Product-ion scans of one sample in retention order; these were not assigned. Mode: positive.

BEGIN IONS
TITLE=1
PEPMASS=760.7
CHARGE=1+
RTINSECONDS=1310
480.4 100
758.6 59
749.5 34
498.4 28
737.1 25
481.4 23
421.3 18
727.5 16
725.3 16
737.5 15
422.2 14
692.7 12
716.9 10
741.1 9
END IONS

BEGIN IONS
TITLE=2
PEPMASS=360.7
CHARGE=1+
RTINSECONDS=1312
341.3 100
283.1 35
271.6 16
207.3 16
342.5 16
273.3 13
253.1 11
224.5 11
283.4 10
329.5 10
315.0 10
151.5 9
227.0 7
317.2 6
END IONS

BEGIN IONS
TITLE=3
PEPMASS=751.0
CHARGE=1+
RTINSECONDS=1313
413.3 100
733.7 25
684.4 20
414.3 19
591.3 12
734.7 10
413.5 9
748.6 7
683.4 6
625.5 5
435.2 4
734.0 3
663.3 3
END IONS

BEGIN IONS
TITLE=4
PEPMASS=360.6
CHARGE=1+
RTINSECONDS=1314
283.2 100
341.4 89
314.4 18
207.2 18
177.4 15
343.3 11
282.5 11
283.5 10
321.3 9
342.6 9
303.3 7
319.2 5
293.9 4
209.2 4
END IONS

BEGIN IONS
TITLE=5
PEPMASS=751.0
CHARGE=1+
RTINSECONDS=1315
413.3 100
414.3 20
684.4 14
733.7 14
734.7 13
591.3 10
413.6 7
625.6 7
683.4 5
435.2 4
748.6 4
663.3 4
626.6 4
735.8 3
END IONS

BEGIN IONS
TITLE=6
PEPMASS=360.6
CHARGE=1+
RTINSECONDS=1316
341.4 100
283.2 61
207.2 22
284.2 14
227.1 11
342.4 9
259.3 7
340.3 6
352.4 5
243.6 4
253.4 4
END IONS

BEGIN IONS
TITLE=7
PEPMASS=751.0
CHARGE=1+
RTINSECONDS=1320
413.3 100
733.8 26
414.3 20
684.4 18
734.7 11
413.5 8
625.5 7
435.2 7
591.3 7
683.4 6
360.4 6
663.3 4
626.6 3
END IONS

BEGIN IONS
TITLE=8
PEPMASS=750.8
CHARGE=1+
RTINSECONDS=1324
413.3 100
414.3 23
684.4 20
733.8 15
413.5 11
734.7 11
591.2 10
748.5 6
435.2 6
625.6 6
626.6 4
360.4 4
683.4 4
411.3 4
END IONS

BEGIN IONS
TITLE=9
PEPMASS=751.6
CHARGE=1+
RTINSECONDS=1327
413.3 100
414.3 25
733.7 23
684.3 22
734.7 15
591.3 14
413.6 11
625.6 7
435.2 5
735.7 4
415.4 4
663.3 4
685.4 4
360.4 3
END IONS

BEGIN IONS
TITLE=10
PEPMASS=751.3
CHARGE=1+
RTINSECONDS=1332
413.3 100
414.3 29
684.4 22
733.7 15
734.7 14
591.3 13
683.4 9
625.5 7
435.1 6
663.3 6
413.6 6
735.6 5
685.4 5
727.5 3
END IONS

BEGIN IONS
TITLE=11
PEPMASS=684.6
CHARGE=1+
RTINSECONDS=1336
641.4 100
642.3 30
485.3 11
643.3 8
641.7 7
611.3 6
569.3 4
642.5 4
486.3 3
END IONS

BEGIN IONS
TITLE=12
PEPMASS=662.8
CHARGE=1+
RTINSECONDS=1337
644.4 100
626.4 53
645.3 31
627.4 18
314.2 16
643.4 14
461.2 12
625.4 9
501.3 8
523.5 7
646.3 6
519.3 4
296.2 4
443.3 4
END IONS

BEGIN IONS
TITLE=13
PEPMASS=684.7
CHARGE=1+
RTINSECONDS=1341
641.4 100
642.3 32
641.7 10
643.3 10
485.3 8
611.3 4
642.5 4
569.3 4
END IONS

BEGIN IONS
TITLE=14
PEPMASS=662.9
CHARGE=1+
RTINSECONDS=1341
644.4 100
626.4 61
645.3 37
627.4 30
314.2 17
461.3 15
643.4 12
523.5 11
501.3 10
628.4 7
625.4 6
646.4 5
296.2 4
462.2 4
END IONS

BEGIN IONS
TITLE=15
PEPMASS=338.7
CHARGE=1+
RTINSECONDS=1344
321.4 100
303.4 92
304.4 23
322.3 16
240.3 6
135.6 5
163.4 5
268.4 5
321.7 5
226.4 4
254.4 4
219.4 4
149.5 4
191.4 4
END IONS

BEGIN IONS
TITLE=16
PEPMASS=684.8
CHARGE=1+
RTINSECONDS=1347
641.4 100
642.3 39
641.7 13
485.3 11
643.3 10
611.3 6
642.5 4
569.3 4
END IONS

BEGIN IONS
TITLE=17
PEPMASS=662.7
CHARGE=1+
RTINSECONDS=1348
644.4 100
626.4 68
645.3 36
627.3 29
314.2 17
461.2 16
643.4 15
523.6 13
501.3 10
625.4 8
646.4 6
349.2 5
583.3 4
462.3 4
END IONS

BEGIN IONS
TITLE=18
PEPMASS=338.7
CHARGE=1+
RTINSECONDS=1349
303.4 100
321.4 99
322.3 22
304.4 21
177.4 8
149.5 7
163.5 6
321.6 6
303.7 5
282.3 5
240.4 5
268.4 5
191.4 5
219.4 4
END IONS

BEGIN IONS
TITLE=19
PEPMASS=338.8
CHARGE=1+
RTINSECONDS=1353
321.4 100
303.4 93
322.4 19
304.4 15
163.5 6
247.4 6
177.5 6
240.3 5
149.5 5
268.4 5
191.4 4
135.5 4
282.4 4
226.3 4
END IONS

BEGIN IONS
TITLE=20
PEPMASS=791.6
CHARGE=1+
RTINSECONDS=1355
733.7 100
791.8 71
734.7 55
537.5 38
735.7 18
538.5 15
773.8 13
717.8 13
541.4 12
775.8 11
736.6 11
771.5 11
774.9 9
379.4 8
END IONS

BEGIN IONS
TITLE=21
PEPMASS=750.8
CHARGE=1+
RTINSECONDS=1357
413.3 100
684.4 32
414.3 22
733.8 14
625.6 13
734.7 12
591.3 10
435.2 10
413.6 9
683.5 5
735.7 5
360.4 5
626.6 4
663.3 4
END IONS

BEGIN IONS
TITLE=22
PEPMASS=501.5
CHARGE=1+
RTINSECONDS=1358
360.4 100
466.3 58
228.2 44
480.3 41
457.3 40
445.2 38
431.9 29
443.4 29
385.3 24
477.9 23
264.9 22
361.3 21
439.0 19
465.3 17
END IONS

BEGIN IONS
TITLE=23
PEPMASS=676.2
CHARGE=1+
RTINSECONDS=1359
338.4 100
339.4 20
338.7 14
321.4 8
303.4 5
END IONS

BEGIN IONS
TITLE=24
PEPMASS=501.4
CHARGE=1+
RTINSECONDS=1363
360.4 100
228.2 96
467.3 64
364.0 59
466.5 56
385.2 56
361.3 56
422.4 52
481.3 50
443.3 47
371.7 41
482.4 41
471.2 40
431.2 38
END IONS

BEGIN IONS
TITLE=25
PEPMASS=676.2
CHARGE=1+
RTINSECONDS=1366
338.4 100
339.4 22
338.7 11
303.4 6
321.4 6
END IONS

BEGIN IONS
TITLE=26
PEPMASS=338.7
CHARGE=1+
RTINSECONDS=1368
321.4 100
303.4 88
304.4 21
322.4 21
321.7 6
149.5 6
163.5 6
135.5 5
254.4 5
303.7 4
240.3 4
282.4 4
268.3 4
191.5 4
END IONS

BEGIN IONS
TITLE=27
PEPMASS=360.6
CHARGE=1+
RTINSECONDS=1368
283.2 100
341.3 54
284.1 23
207.0 20
315.1 15
342.2 14
177.5 11
193.4 10
299.4 10
303.4 10
245.0 4
244.2 4
END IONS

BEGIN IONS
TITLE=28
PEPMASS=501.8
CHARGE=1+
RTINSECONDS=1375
360.3 100
431.9 94
466.8 90
486.0 62
432.9 46
435.1 39
228.3 37
444.3 36
492.8 32
466.4 30
361.5 30
364.8 30
484.4 29
443.2 28
END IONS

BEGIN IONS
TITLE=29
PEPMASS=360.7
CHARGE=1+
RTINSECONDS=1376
283.4 100
283.0 58
341.4 46
284.3 34
207.3 21
342.3 18
227.1 17
295.6 17
358.5 16
345.4 16
243.0 14
177.4 14
268.6 13
344.1 11
END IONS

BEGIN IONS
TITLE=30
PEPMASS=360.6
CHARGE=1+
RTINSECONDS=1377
283.2 100
313.1 31
329.6 15
207.1 15
341.3 14
342.2 13
284.1 10
343.3 9
247.1 8
249.1 7
178.4 6
244.1 6
293.1 5
323.1 5
END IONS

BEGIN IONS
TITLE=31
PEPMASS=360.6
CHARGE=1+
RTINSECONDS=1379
283.2 100
302.1 51
341.5 37
227.1 34
178.4 32
261.1 24
268.4 23
301.2 19
284.3 18
291.2 15
207.4 14
303.0 12
249.0 9
343.1 9
END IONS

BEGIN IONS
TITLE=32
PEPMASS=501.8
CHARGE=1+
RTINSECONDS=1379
228.2 100
489.9 80
443.2 67
360.4 63
466.3 60
484.3 54
466.8 54
480.2 47
431.2 44
388.2 44
464.1 43
471.2 43
376.2 42
256.9 42
END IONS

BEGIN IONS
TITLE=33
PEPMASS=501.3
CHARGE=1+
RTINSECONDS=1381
431.0 100
360.4 53
431.9 53
363.0 50
443.2 43
441.4 36
480.4 33
427.2 32
481.3 31
228.2 30
466.4 30
375.2 21
465.5 21
429.3 20
END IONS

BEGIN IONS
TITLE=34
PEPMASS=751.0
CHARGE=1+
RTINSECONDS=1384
413.3 100
684.4 48
733.8 24
591.3 24
625.6 16
734.8 16
414.4 16
626.6 15
435.2 11
683.4 11
663.3 10
546.8 5
397.3 5
735.8 5
END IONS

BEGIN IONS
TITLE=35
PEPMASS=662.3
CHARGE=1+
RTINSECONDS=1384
644.4 100
626.4 71
645.3 29
627.4 23
314.2 18
592.5 14
523.6 13
643.4 13
461.2 12
501.3 10
625.4 10
296.2 9
601.3 7
645.9 6
END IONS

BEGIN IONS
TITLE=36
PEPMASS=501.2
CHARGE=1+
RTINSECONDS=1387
430.9 100
362.9 65
431.9 31
360.3 28
441.2 25
427.2 21
481.2 18
228.2 16
434.9 14
443.2 11
361.3 10
457.1 10
364.9 9
375.3 9
END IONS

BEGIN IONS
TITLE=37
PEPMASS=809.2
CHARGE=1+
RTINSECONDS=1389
625.6 100
749.6 70
626.6 60
799.1 29
799.6 26
750.6 25
627.6 19
800.1 9
751.6 7
423.4 7
749.8 6
603.6 5
800.5 5
625.8 4
END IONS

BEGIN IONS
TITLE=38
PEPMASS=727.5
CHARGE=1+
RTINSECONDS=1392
388.5 100
591.5 60
659.3 59
706.6 50
501.3 47
707.6 45
710.6 40
715.3 36
698.6 36
641.3 35
389.3 32
699.6 32
683.5 31
633.3 30
END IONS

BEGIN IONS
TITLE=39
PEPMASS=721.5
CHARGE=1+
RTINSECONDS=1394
385.2 100
654.0 100
635.4 94
652.6 75
595.4 74
719.6 68
381.4 63
706.0 61
675.5 60
708.5 55
692.9 55
706.6 54
663.4 52
382.4 49
END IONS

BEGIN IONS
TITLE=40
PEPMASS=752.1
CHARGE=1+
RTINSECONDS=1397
413.3 100
591.2 62
684.4 54
733.7 25
414.3 24
663.4 22
685.4 18
683.4 15
734.8 13
735.7 12
664.3 11
592.2 10
413.5 9
435.1 9
END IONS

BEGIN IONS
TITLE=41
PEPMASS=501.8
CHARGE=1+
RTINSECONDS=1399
433.0 100
431.8 97
360.4 90
228.2 71
435.0 66
480.3 62
467.4 50
457.3 46
466.3 44
483.2 43
365.0 36
443.2 35
363.9 34
482.3 33
END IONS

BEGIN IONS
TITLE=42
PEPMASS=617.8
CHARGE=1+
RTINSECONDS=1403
361.3 100
480.8 47
548.8 46
615.5 38
570.8 33
583.0 29
339.3 29
360.6 28
609.9 26
582.4 26
599.4 24
600.5 22
584.5 21
571.5 21
END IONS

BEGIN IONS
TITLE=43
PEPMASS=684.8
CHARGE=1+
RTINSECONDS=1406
641.4 100
642.3 36
641.6 14
485.3 11
643.4 8
617.6 7
569.3 5
611.3 5
642.5 4
413.2 4
END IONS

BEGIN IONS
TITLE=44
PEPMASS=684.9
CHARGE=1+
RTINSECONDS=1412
641.4 100
642.3 43
641.6 11
485.3 9
617.6 8
643.3 7
611.3 4
618.6 3
486.3 3
END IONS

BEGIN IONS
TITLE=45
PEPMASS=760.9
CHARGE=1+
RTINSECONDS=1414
624.8 100
758.6 79
692.8 76
480.4 65
690.8 56
421.0 42
421.4 40
694.6 37
691.7 35
742.8 35
481.4 32
623.1 31
556.8 30
712.7 28
END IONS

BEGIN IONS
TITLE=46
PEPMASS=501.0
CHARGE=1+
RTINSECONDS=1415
430.9 100
362.9 84
432.8 19
431.9 15
481.3 14
363.8 14
360.4 10
431.4 9
388.3 8
227.1 8
229.1 7
228.1 6
453.9 6
441.3 6
END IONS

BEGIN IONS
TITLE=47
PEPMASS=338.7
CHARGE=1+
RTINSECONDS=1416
321.4 100
303.4 96
304.4 21
322.4 18
321.7 8
303.7 7
254.4 7
268.4 5
219.4 5
240.4 5
205.4 4
163.5 4
177.4 4
191.4 4
END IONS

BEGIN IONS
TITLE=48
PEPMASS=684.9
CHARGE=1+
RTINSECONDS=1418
641.4 100
642.3 35
641.7 14
643.4 9
485.3 9
617.6 8
611.4 6
569.3 5
642.6 4
END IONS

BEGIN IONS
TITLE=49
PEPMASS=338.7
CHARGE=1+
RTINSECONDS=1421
321.4 100
303.4 96
304.4 20
322.4 15
321.7 7
191.4 6
282.4 6
303.6 5
163.5 5
254.4 5
149.4 4
205.4 4
240.4 4
233.4 4
END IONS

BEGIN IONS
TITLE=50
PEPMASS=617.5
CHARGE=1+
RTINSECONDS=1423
361.3 100
548.9 66
599.2 59
480.8 57
615.5 56
339.2 55
596.4 47
570.9 39
582.5 37
573.5 36
595.9 36
412.8 33
582.9 33
601.8 30
END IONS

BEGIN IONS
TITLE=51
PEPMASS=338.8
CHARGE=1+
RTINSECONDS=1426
321.4 100
303.4 95
322.4 20
304.4 18
321.6 10
149.5 7
303.6 7
282.5 5
254.4 5
191.4 5
240.3 5
237.3 5
135.6 5
177.4 4
END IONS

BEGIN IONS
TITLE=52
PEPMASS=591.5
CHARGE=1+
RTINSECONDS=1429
463.3 100
589.4 49
335.3 43
435.2 34
337.2 33
464.2 31
573.4 27
562.3 26
313.3 24
577.7 23
545.3 22
575.0 19
571.4 18
571.7 18
END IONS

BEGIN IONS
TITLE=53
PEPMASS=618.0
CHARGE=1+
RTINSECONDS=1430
361.3 100
548.9 37
601.8 37
480.8 36
595.3 34
603.8 33
547.8 29
582.4 28
615.4 27
609.9 27
519.3 26
573.6 25
339.3 25
335.3 24
END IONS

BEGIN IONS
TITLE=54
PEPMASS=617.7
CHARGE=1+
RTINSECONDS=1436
361.3 100
548.8 64
615.5 55
573.3 51
583.4 45
596.0 42
339.4 41
480.8 37
607.2 35
599.1 33
601.3 31
572.3 29
595.4 27
327.3 26
END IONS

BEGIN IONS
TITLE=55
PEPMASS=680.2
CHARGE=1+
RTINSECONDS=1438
639.4 100
678.5 97
621.5 96
670.8 77
537.6 71
663.8 68
661.4 65
622.3 65
611.4 61
413.3 52
669.7 52
653.5 52
340.3 49
637.3 47
END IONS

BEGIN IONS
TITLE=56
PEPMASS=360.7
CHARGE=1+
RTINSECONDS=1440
283.3 100
341.2 44
227.1 29
292.8 23
159.3 22
260.3 21
343.0 20
244.0 18
344.3 17
316.0 12
207.2 12
277.1 10
177.4 8
323.2 8
END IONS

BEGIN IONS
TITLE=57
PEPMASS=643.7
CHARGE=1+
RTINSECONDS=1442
360.4 100
641.4 80
361.3 71
625.1 63
486.2 46
629.3 37
625.5 33
611.4 32
517.3 30
574.7 28
620.0 28
596.4 26
612.0 25
304.3 23
END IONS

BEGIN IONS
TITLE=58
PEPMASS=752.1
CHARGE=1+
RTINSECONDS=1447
684.4 100
413.3 82
591.3 61
733.8 39
663.4 38
685.4 35
414.3 26
734.8 26
683.4 24
682.8 12
684.7 11
592.3 11
735.8 11
617.6 11
END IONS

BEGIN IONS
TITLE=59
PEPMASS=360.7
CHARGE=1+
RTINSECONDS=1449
283.2 100
217.2 30
227.0 25
341.3 14
291.4 10
177.3 9
331.3 8
284.2 8
249.3 7
343.1 6
250.4 6
301.3 5
207.3 5
344.1 4
END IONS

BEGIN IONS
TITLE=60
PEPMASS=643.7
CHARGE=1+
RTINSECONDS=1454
360.4 100
361.3 93
641.4 71
612.6 42
625.4 37
621.0 37
624.9 35
609.4 33
627.4 33
505.9 32
570.3 30
612.0 28
631.8 28
611.4 27
END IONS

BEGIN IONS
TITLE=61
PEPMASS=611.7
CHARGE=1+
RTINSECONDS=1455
490.1 100
590.8 59
595.4 47
593.1 39
491.1 38
595.7 38
360.4 29
475.1 29
582.5 28
583.9 26
599.0 26
591.3 24
577.6 24
576.6 22
END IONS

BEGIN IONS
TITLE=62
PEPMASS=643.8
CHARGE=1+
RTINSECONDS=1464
361.4 100
305.2 43
625.2 32
626.4 31
634.5 29
360.4 28
574.8 25
631.9 24
621.0 23
339.3 22
591.4 22
628.2 21
611.4 20
625.5 19
END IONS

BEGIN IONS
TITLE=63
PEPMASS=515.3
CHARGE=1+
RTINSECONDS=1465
443.2 100
444.2 21
497.4 16
443.5 8
449.4 7
498.3 7
314.3 6
445.2 5
425.3 5
446.9 5
499.3 4
END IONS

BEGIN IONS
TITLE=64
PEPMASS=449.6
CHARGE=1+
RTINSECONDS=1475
337.3 100
381.3 28
338.3 18
379.9 14
383.3 8
337.5 7
431.1 7
432.2 5
447.3 5
396.4 4
382.2 4
433.2 4
404.3 4
393.2 3
END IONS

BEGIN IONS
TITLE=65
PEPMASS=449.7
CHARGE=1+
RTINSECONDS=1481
337.3 100
338.3 17
381.3 14
379.9 6
411.1 4
337.6 4
339.2 3
393.3 3
END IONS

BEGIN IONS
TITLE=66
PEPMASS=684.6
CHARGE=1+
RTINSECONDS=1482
641.4 100
642.3 35
617.6 11
485.3 8
641.6 8
643.3 6
611.4 4
END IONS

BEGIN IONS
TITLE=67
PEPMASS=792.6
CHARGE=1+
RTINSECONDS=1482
733.8 100
734.7 69
792.8 53
537.5 36
538.5 35
735.7 33
541.5 21
774.8 16
455.3 15
775.7 15
736.7 12
774.0 10
759.3 9
727.9 9
END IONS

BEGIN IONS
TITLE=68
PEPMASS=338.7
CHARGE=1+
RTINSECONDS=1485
321.4 100
303.4 89
322.4 21
304.4 21
321.7 12
303.7 8
254.4 7
149.5 6
247.4 5
226.4 5
219.3 5
233.5 5
163.5 4
191.4 4
END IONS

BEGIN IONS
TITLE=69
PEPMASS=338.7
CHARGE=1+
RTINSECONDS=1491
321.4 100
303.4 99
322.4 21
304.4 14
321.7 7
303.7 6
163.4 5
212.4 4
191.4 4
177.3 4
233.4 4
135.5 4
219.4 4
205.4 4
END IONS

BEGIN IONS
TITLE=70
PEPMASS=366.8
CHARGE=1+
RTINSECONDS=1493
349.4 100
331.4 84
332.4 25
350.3 21
296.3 7
282.4 7
247.3 6
135.5 5
254.4 4
310.4 4
226.4 4
212.4 4
261.4 4
240.4 4
END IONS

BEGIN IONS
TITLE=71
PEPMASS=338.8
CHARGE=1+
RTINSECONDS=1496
321.4 100
303.4 71
322.4 17
304.4 16
303.7 6
268.4 5
254.4 5
135.5 5
149.4 4
233.3 4
247.3 4
226.4 4
282.4 4
163.4 3
END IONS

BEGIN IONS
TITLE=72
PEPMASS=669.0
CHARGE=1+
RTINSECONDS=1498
625.4 100
641.0 69
650.8 66
640.5 65
651.7 53
627.4 48
626.4 39
449.5 34
628.3 18
648.8 18
622.1 17
301.2 16
599.0 15
404.4 15
END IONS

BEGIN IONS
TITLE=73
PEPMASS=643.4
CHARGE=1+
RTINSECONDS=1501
485.2 100
641.0 93
624.9 63
569.3 53
641.6 50
413.2 43
359.3 39
361.3 36
360.4 34
573.2 33
449.5 29
628.2 24
570.3 23
339.4 22
END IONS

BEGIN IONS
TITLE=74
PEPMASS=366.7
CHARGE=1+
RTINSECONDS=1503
349.4 100
331.4 84
332.4 24
350.4 19
268.4 8
331.7 7
282.3 7
310.4 6
275.4 5
349.7 5
296.3 5
149.4 4
205.5 4
177.4 4
END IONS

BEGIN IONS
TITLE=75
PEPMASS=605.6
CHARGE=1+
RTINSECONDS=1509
603.4 100
469.3 70
577.0 67
449.4 66
536.8 60
569.9 56
592.0 53
360.4 50
469.9 49
589.7 48
545.3 46
558.3 45
349.3 40
587.9 40
END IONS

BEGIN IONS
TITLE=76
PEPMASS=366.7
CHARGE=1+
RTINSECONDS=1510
349.4 100
331.4 75
350.4 22
332.4 19
331.7 6
310.3 6
254.4 5
149.5 5
349.7 5
268.4 5
282.3 4
275.4 4
247.3 4
296.4 4
END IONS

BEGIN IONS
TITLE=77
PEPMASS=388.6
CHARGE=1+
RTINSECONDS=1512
289.2 100
283.3 52
274.8 48
354.3 32
290.2 31
276.9 27
329.2 27
343.2 25
303.2 20
341.2 18
349.1 17
217.0 16
359.1 15
277.2 14
END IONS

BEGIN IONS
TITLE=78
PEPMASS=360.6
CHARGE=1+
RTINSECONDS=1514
283.3 100
341.3 33
207.2 28
349.9 27
250.0 20
232.9 19
301.2 14
312.3 14
322.9 14
329.3 13
315.1 11
276.1 10
251.0 9
293.2 9
END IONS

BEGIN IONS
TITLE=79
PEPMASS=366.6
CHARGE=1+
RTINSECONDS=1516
349.4 100
331.4 80
350.4 23
332.4 22
331.7 9
282.3 9
310.4 6
296.3 6
149.5 5
349.7 5
268.2 5
240.3 5
261.4 4
135.5 4
END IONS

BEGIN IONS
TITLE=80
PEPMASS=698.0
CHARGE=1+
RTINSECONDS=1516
360.4 100
361.4 18
360.7 6
669.5 5
END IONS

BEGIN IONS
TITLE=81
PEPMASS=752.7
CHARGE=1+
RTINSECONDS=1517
684.4 100
591.2 84
663.3 76
413.3 56
685.4 48
733.8 41
592.3 29
734.8 27
414.3 23
683.4 23
735.7 22
664.3 14
750.7 9
732.5 9
END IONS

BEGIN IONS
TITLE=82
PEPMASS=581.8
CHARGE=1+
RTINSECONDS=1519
515.3 100
534.8 91
535.3 47
565.9 37
481.4 33
469.3 32
514.3 22
544.7 20
513.1 20
512.3 19
354.3 18
536.3 18
444.9 18
533.6 17
END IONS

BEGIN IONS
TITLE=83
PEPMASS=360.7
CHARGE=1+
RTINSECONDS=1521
283.2 100
207.2 28
284.2 16
329.2 14
282.5 12
301.2 10
157.4 9
290.1 8
247.2 8
303.1 8
133.4 8
227.1 7
314.9 7
177.2 6
END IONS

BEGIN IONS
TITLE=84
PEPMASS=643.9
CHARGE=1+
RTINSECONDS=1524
359.3 100
360.4 75
641.5 51
570.3 50
486.3 41
307.2 40
625.9 40
449.4 39
624.6 36
611.5 36
628.4 34
627.2 33
630.4 30
475.3 28
END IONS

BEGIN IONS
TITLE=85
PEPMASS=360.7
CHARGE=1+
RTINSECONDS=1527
283.2 100
284.2 14
227.0 14
343.2 12
207.3 11
292.9 10
225.1 10
317.3 9
332.5 6
341.3 6
329.2 6
259.5 6
293.9 6
244.1 5
END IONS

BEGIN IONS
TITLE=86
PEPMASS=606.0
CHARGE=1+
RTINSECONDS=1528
568.5 100
313.3 82
335.3 81
388.7 67
591.8 53
604.4 48
570.4 46
588.1 42
596.4 38
603.5 38
553.4 36
577.2 34
271.3 33
576.7 33
END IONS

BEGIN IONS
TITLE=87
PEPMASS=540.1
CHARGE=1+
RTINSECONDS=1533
281.2 100
333.2 69
264.2 54
283.2 51
200.3 37
537.4 36
401.2 36
267.2 32
265.2 30
331.2 24
335.2 24
469.3 22
349.2 21
282.2 21
END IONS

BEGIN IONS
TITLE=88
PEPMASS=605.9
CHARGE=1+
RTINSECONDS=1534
335.3 100
349.2 69
592.3 55
327.4 53
568.5 46
449.3 43
468.2 39
558.9 35
603.5 33
562.4 31
313.4 28
546.9 28
586.1 28
590.3 27
END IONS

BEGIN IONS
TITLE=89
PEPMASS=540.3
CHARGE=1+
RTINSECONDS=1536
281.2 100
537.4 89
333.2 47
401.2 39
283.3 37
264.2 35
200.2 33
267.2 28
331.2 23
266.2 21
287.3 20
335.2 19
213.2 18
265.2 18
END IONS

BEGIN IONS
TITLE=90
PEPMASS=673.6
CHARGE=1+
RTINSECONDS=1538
605.6 100
606.5 41
605.8 14
606.8 4
END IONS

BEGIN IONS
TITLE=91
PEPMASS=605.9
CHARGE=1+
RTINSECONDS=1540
335.3 100
349.3 52
327.3 47
591.0 42
336.1 42
487.1 41
313.3 40
568.4 40
603.4 36
323.4 33
566.4 33
532.4 32
559.7 31
545.4 30
END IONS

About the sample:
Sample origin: Actinobacteria
Instrument: amaZon ETD
Preparation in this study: 1 L cultures in IPS-2 medium extracted with EtOAc or BuOH; 100 ug analysed by LC-MS/MS on amaZon ETD ion trap.
Extract: ethyl acetate
Method: amaZon ETD ion trap
Strain: CNQ027
Medium: IPS-2
Study: actinomycete CNQ796, CNQ027, CNP993, CNP994, CNT335, CNX449, CNX657 extracts
Tags: actinobacteria
